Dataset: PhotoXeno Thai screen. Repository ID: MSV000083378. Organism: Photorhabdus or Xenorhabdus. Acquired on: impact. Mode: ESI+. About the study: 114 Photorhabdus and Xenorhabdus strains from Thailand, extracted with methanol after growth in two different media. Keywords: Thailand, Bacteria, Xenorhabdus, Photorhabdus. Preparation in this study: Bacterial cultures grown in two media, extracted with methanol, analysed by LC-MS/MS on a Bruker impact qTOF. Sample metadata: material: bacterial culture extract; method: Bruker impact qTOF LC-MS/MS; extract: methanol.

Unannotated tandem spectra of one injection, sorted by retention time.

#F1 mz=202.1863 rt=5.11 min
[103.053]=304, [105.069]=338, [107.049]=890, [107.058]=644, [115.053]=380, [117.057]=284, [118.064]=204, [125.071]=196, [131.049]=1000, [132.053]=176, [132.081]=190, [133.064]=243, [151.086]=168, [199.086]=296

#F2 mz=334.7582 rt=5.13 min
[112.086]=244, [114.090]=917, [141.113]=90, [142.086]=1000, [143.089]=84, [185.165]=251, [196.133]=112, [213.160]=391, [220.168]=120, [225.171]=152, [244.213]=171, [312.228]=76, [326.244]=411, [327.247]=76

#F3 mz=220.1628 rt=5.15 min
[95.085]=112, [98.059]=619, [100.020]=178, [100.075]=76, [102.054]=152, [110.060]=151, [119.014]=95, [121.028]=306, [134.957]=86, [139.086]=1000, [144.065]=463, [160.043]=173, [191.085]=114, [192.093]=172

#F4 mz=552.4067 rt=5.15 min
[116.069]=915, [142.086]=209, [181.097]=218, [185.165]=197, [196.133]=212, [213.123]=1000, [213.159]=244, [229.156]=258, [279.082]=221, [326.244]=398, [328.187]=229, [334.760]=216, [459.221]=628, [550.341]=391

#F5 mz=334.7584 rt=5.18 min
[114.090]=992, [115.094]=64, [141.113]=139, [142.086]=1000, [143.089]=78, [171.149]=550, [185.165]=112, [199.144]=227, [213.160]=146, [227.185]=112, [244.213]=518, [245.216]=67, [312.228]=280, [326.244]=133

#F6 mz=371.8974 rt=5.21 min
[116.070]=46, [171.149]=1000, [172.152]=110, [185.164]=185, [191.103]=58, [199.144]=395, [199.180]=103, [213.159]=85, [227.176]=38, [312.228]=96, [345.196]=104, [357.298]=116, [363.233]=47, [371.901]=596

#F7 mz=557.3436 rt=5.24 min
[116.069]=8, [171.149]=35, [199.144]=31, [213.123]=6, [312.229]=5, [341.770]=13, [449.768]=8, [450.269]=6, [458.280]=5, [462.301]=9, [462.802]=5, [535.336]=9, [548.344]=6, [557.348]=1000

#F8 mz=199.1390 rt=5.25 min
[98.059]=726, [103.053]=625, [106.028]=637, [110.069]=214, [124.110]=294, [130.065]=206, [131.067]=222, [141.143]=262, [153.065]=258, [154.072]=1000, [168.008]=165, [169.133]=613, [177.994]=323, [197.128]=682

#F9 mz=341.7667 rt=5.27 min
[114.090]=930, [115.094]=63, [141.113]=91, [142.086]=1000, [143.089]=72, [185.165]=282, [213.160]=366, [227.184]=71, [244.213]=350, [255.171]=76, [326.244]=346, [327.247]=61, [340.260]=50, [341.771]=129

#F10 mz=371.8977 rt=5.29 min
[116.069]=112, [128.106]=78, [142.086]=62, [171.149]=1000, [172.152]=76, [185.164]=195, [191.103]=47, [199.144]=418, [199.180]=104, [200.148]=43, [213.160]=98, [227.176]=47, [345.197]=124, [371.902]=702

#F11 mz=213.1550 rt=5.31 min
[97.005]=208, [98.059]=1000, [106.063]=307, [114.092]=588, [128.062]=271, [128.107]=349, [130.065]=646, [137.106]=281, [138.126]=542, [144.080]=333, [154.071]=542, [156.080]=255, [183.153]=292, [211.144]=604

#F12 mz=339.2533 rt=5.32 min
[100.111]=51, [114.090]=923, [115.094]=61, [141.113]=87, [142.086]=1000, [143.089]=75, [185.165]=278, [196.133]=46, [213.160]=346, [227.182]=61, [244.213]=337, [255.170]=78, [326.244]=339, [327.247]=60

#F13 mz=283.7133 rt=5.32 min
[100.112]=39, [116.070]=89, [129.102]=46, [130.064]=77, [144.080]=47, [191.086]=69, [192.093]=334, [193.097]=67, [203.086]=127, [204.093]=75, [205.100]=105, [220.088]=1000, [221.092]=139, [235.111]=124

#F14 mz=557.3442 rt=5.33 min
[116.069]=134, [173.129]=146, [201.123]=322, [213.123]=168, [231.170]=414, [232.174]=64, [300.191]=210, [326.244]=177, [341.771]=387, [342.272]=113, [357.296]=109, [431.287]=332, [554.346]=55, [557.349]=1000

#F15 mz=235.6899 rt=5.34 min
[95.085]=106, [109.063]=57, [109.100]=61, [110.070]=77, [120.044]=1000, [120.080]=156, [126.090]=221, [137.023]=57, [185.107]=89, [187.122]=71, [192.066]=57, [212.118]=194, [233.129]=161, [234.131]=66

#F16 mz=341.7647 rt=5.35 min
[100.111]=47, [114.090]=897, [115.094]=57, [141.113]=93, [142.086]=1000, [143.089]=70, [185.165]=296, [213.160]=353, [227.183]=77, [244.213]=352, [255.170]=73, [326.244]=360, [327.247]=65, [340.260]=59

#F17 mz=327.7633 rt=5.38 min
[100.111]=1000, [114.091]=414, [142.085]=375, [150.130]=196, [157.137]=139, [185.165]=172, [196.133]=224, [202.191]=263, [213.160]=258, [216.207]=180, [220.167]=302, [227.175]=521, [283.718]=211, [326.244]=507

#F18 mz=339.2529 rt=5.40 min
[100.111]=118, [114.090]=928, [115.094]=58, [141.113]=99, [142.086]=1000, [143.089]=71, [185.165]=291, [196.133]=42, [213.160]=329, [227.183]=70, [244.213]=356, [255.170]=75, [326.244]=328, [327.247]=58

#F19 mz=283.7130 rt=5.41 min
[100.112]=148, [114.090]=53, [128.106]=437, [129.102]=137, [131.117]=192, [156.102]=68, [185.165]=51, [192.093]=323, [193.096]=66, [203.085]=136, [205.100]=181, [220.088]=1000, [221.092]=190, [235.111]=119

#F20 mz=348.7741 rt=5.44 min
[100.111]=154, [114.090]=952, [128.106]=385, [141.113]=106, [142.086]=1000, [156.102]=341, [185.165]=230, [199.180]=140, [213.160]=309, [227.178]=177, [244.213]=479, [326.244]=199, [340.259]=298, [348.778]=203

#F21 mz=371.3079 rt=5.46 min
[100.074]=115, [114.090]=915, [142.086]=514, [150.129]=170, [171.149]=99, [185.165]=496, [196.133]=330, [199.162]=485, [202.191]=203, [213.160]=1000, [220.168]=222, [312.228]=328, [326.244]=718, [327.247]=161

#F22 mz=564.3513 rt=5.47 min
[116.070]=91, [171.149]=26, [199.144]=24, [213.124]=59, [213.161]=28, [262.120]=29, [266.086]=26, [326.243]=39, [340.259]=21, [348.777]=120, [349.281]=44, [547.922]=29, [548.420]=21, [564.357]=1000

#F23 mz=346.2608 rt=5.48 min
[100.111]=605, [114.090]=950, [128.106]=362, [141.113]=109, [142.086]=1000, [156.101]=296, [185.165]=212, [199.180]=139, [213.160]=221, [227.177]=257, [244.213]=461, [255.170]=81, [326.244]=115, [340.259]=345

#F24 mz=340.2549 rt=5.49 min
[100.111]=115, [114.090]=1000, [115.094]=62, [128.106]=84, [141.113]=38, [142.086]=488, [143.089]=38, [171.149]=34, [185.165]=50, [213.160]=57, [227.185]=31, [244.214]=106, [255.171]=30, [258.228]=35

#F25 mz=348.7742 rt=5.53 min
[100.111]=815, [114.090]=910, [128.106]=362, [141.113]=124, [142.086]=1000, [156.101]=280, [185.165]=275, [199.180]=118, [213.160]=252, [227.177]=267, [244.213]=430, [326.244]=111, [340.259]=398, [348.778]=213

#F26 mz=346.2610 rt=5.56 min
[100.111]=596, [114.090]=908, [128.106]=323, [141.113]=111, [142.086]=1000, [156.102]=271, [185.165]=272, [199.180]=98, [213.160]=275, [227.177]=218, [244.213]=309, [258.229]=144, [326.244]=191, [340.260]=286

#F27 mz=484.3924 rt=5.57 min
[116.069]=92, [128.106]=121, [142.086]=77, [195.124]=1000, [196.108]=328, [196.126]=142, [213.134]=62, [263.187]=72, [308.209]=258, [348.779]=81, [463.303]=575, [464.305]=191, [481.314]=292, [482.317]=121

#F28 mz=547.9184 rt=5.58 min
[107.048]=101, [131.117]=98, [148.075]=270, [150.091]=236, [160.043]=340, [266.085]=905, [267.087]=87, [269.186]=242, [283.111]=1000, [284.114]=108, [290.153]=88, [396.195]=296, [445.247]=148, [547.923]=546

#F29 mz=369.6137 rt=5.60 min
[114.090]=336, [129.102]=171, [142.086]=1000, [171.149]=337, [199.144]=184, [202.191]=209, [213.160]=239, [227.175]=234, [255.170]=141, [269.702]=316, [270.204]=123, [312.228]=625, [326.244]=353, [340.259]=214

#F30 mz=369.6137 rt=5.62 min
[114.090]=342, [129.102]=171, [142.086]=1000, [171.149]=352, [199.144]=190, [202.191]=230, [213.160]=222, [227.175]=283, [255.170]=142, [269.702]=361, [271.225]=142, [312.228]=643, [326.243]=426, [340.259]=239

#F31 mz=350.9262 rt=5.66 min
[100.111]=1000, [114.090]=447, [128.106]=416, [142.086]=716, [156.101]=572, [185.165]=350, [199.180]=282, [213.159]=290, [227.176]=397, [244.213]=474, [326.244]=186, [340.259]=637, [348.779]=474, [349.280]=229

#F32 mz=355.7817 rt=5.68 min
[100.111]=1000, [114.090]=473, [128.106]=643, [141.113]=87, [142.086]=528, [156.101]=544, [185.165]=129, [199.180]=177, [213.160]=97, [227.177]=250, [244.213]=412, [340.259]=237, [354.275]=207, [355.786]=193

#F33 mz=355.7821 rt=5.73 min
[100.111]=1000, [114.090]=522, [128.106]=521, [142.086]=548, [156.101]=441, [185.165]=97, [199.180]=191, [213.159]=97, [227.176]=245, [244.213]=251, [258.228]=105, [340.259]=182, [354.275]=172, [355.786]=191

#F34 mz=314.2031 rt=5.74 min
[95.085]=34, [98.057]=23, [101.070]=167, [110.096]=62, [112.110]=34, [120.056]=36, [120.081]=38, [128.106]=169, [129.102]=102, [155.119]=35, [173.129]=1000, [174.132]=81, [201.123]=54, [233.141]=27

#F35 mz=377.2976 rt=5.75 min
[114.090]=233, [142.086]=401, [150.129]=134, [185.165]=140, [196.133]=315, [202.191]=473, [213.160]=231, [220.167]=801, [276.710]=883, [277.211]=283, [326.243]=1000, [327.247]=176, [333.252]=507, [333.753]=201

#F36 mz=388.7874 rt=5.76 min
[112.086]=324, [114.090]=491, [142.086]=1000, [185.165]=183, [196.133]=188, [213.160]=272, [220.168]=307, [225.171]=236, [227.175]=160, [255.170]=163, [276.710]=373, [326.244]=681, [333.252]=255, [340.259]=180

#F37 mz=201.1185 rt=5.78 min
[98.058]=1000, [100.076]=194, [103.053]=303, [110.094]=267, [112.074]=242, [115.054]=509, [116.975]=194, [124.111]=333, [124.946]=230, [128.119]=170, [154.073]=345, [155.077]=309, [169.135]=194, [189.069]=570

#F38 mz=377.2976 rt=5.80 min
[114.090]=203, [142.086]=396, [150.129]=111, [185.165]=130, [196.133]=278, [202.191]=484, [213.160]=211, [220.168]=796, [276.710]=1000, [277.211]=314, [326.244]=921, [327.247]=155, [333.252]=609, [333.753]=231

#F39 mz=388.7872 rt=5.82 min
[114.090]=626, [142.086]=1000, [171.149]=386, [199.144]=213, [213.160]=109, [227.176]=87, [244.213]=127, [255.170]=159, [292.236]=86, [312.228]=526, [313.231]=88, [326.244]=188, [340.259]=104, [357.297]=183

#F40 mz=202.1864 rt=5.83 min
[97.990]=1000, [116.001]=201, [122.027]=156, [133.053]=205, [133.075]=146, [142.055]=174, [143.085]=142, [153.021]=194, [154.054]=212, [155.068]=139, [158.082]=236, [166.033]=153, [168.071]=260, [178.079]=139

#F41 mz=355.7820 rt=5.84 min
[100.111]=1000, [114.090]=480, [128.106]=481, [141.113]=109, [142.086]=562, [156.101]=458, [185.164]=208, [199.180]=225, [213.160]=138, [227.176]=285, [244.213]=88, [258.229]=295, [340.259]=286, [355.786]=228

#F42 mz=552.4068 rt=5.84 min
[107.048]=329, [128.106]=360, [131.117]=149, [134.026]=172, [148.075]=706, [150.091]=365, [156.102]=198, [160.043]=676, [261.160]=138, [266.084]=1000, [267.088]=151, [269.185]=196, [283.111]=796, [396.195]=250

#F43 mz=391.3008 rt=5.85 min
[114.090]=648, [142.085]=1000, [171.149]=390, [199.144]=237, [213.160]=93, [227.176]=97, [244.213]=122, [255.170]=154, [292.236]=98, [312.228]=555, [313.231]=90, [326.243]=126, [340.259]=167, [357.297]=180

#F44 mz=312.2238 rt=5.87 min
[95.085]=39, [100.111]=75, [114.090]=130, [128.106]=64, [129.102]=139, [154.083]=135, [171.148]=54, [177.100]=50, [196.094]=1000, [197.097]=150, [259.251]=38, [267.187]=34, [309.179]=651, [310.181]=148

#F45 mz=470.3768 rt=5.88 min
[101.106]=79, [114.090]=194, [128.106]=826, [129.102]=1000, [130.105]=90, [132.101]=603, [142.086]=159, [156.101]=359, [222.160]=67, [257.197]=309, [287.197]=68, [324.290]=65, [385.293]=252, [456.246]=69

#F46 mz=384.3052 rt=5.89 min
[100.111]=601, [114.090]=153, [142.086]=266, [196.133]=161, [202.191]=465, [210.149]=125, [213.160]=150, [220.167]=365, [227.175]=499, [283.717]=850, [284.219]=292, [326.243]=431, [340.259]=1000, [340.761]=226

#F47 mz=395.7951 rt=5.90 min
[100.111]=128, [114.090]=650, [142.086]=1000, [143.089]=73, [185.165]=268, [196.133]=77, [213.160]=308, [227.176]=119, [244.213]=108, [255.170]=164, [326.244]=500, [327.247]=86, [340.259]=221, [357.297]=167

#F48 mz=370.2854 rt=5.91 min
[97.100]=19, [129.101]=156, [257.197]=50, [289.217]=15, [294.892]=60, [295.227]=30, [312.290]=16, [358.945]=27, [363.947]=13, [364.286]=222, [364.953]=57, [365.287]=20, [368.285]=31, [370.290]=1000

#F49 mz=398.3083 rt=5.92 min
[114.090]=630, [142.086]=1000, [143.089]=73, [185.165]=291, [213.160]=335, [227.176]=70, [244.213]=123, [255.170]=170, [292.237]=87, [326.244]=579, [327.247]=104, [340.259]=127, [357.297]=193, [398.312]=110

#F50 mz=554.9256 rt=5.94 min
[129.102]=105, [148.075]=138, [150.091]=124, [160.043]=173, [266.084]=391, [267.088]=70, [269.186]=93, [283.111]=372, [284.114]=85, [396.195]=114, [551.289]=541, [552.293]=216, [553.291]=78, [554.930]=1000

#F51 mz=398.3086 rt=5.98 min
[114.090]=604, [142.086]=1000, [143.089]=72, [185.165]=320, [213.160]=374, [227.176]=77, [244.213]=122, [255.170]=165, [292.236]=110, [326.244]=710, [327.247]=129, [340.260]=123, [357.297]=206, [398.313]=137

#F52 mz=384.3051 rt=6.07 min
[100.111]=490, [114.090]=208, [142.086]=403, [196.133]=287, [213.160]=198, [216.207]=467, [220.168]=801, [227.175]=275, [276.710]=1000, [277.211]=311, [283.718]=214, [326.243]=912, [340.260]=882, [340.761]=267

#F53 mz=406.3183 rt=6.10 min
[100.111]=1000, [114.090]=596, [128.106]=260, [142.086]=962, [156.101]=325, [185.165]=301, [213.160]=329, [227.176]=214, [244.213]=145, [255.170]=134, [299.244]=102, [326.244]=393, [340.259]=521, [357.297]=120

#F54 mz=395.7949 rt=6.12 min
[100.111]=294, [114.090]=648, [120.080]=129, [142.086]=1000, [171.149]=254, [185.165]=228, [199.144]=146, [213.160]=221, [227.176]=158, [255.170]=128, [312.228]=270, [326.244]=482, [340.259]=214, [357.297]=113

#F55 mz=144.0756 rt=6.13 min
[98.045]=88, [103.053]=1000, [103.954]=62, [104.056]=72, [115.053]=422, [116.054]=172, [116.935]=47, [117.056]=312, [118.059]=97, [119.063]=88, [127.054]=69, [130.056]=75, [130.074]=47, [137.031]=62

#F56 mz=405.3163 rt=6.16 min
[100.111]=960, [114.090]=578, [128.106]=283, [142.086]=1000, [156.101]=397, [185.165]=388, [213.160]=442, [227.176]=177, [244.213]=166, [299.244]=155, [326.244]=644, [340.259]=549, [371.313]=146, [405.320]=257

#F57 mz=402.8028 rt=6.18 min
[100.111]=838, [114.090]=588, [128.106]=305, [142.086]=1000, [156.101]=407, [185.165]=361, [213.160]=415, [227.176]=175, [244.213]=152, [299.244]=135, [326.243]=630, [340.259]=465, [354.275]=128, [357.297]=150

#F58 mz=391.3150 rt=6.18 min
[100.111]=1000, [142.086]=301, [202.191]=206, [216.207]=216, [220.168]=262, [227.176]=484, [234.183]=199, [283.717]=478, [290.725]=424, [326.243]=320, [340.259]=361, [347.267]=531, [347.768]=196, [354.275]=168

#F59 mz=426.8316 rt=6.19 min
[114.090]=160, [142.086]=367, [202.191]=194, [213.160]=275, [220.168]=105, [269.701]=194, [276.710]=248, [312.228]=110, [326.244]=1000, [326.744]=119, [327.247]=168, [340.259]=102, [382.786]=429, [383.288]=202

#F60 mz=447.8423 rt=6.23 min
[114.090]=192, [142.086]=413, [185.165]=183, [196.133]=81, [213.159]=309, [227.175]=87, [245.185]=90, [276.709]=97, [326.244]=1000, [327.247]=168, [333.252]=119, [340.259]=178, [389.794]=85, [439.327]=161
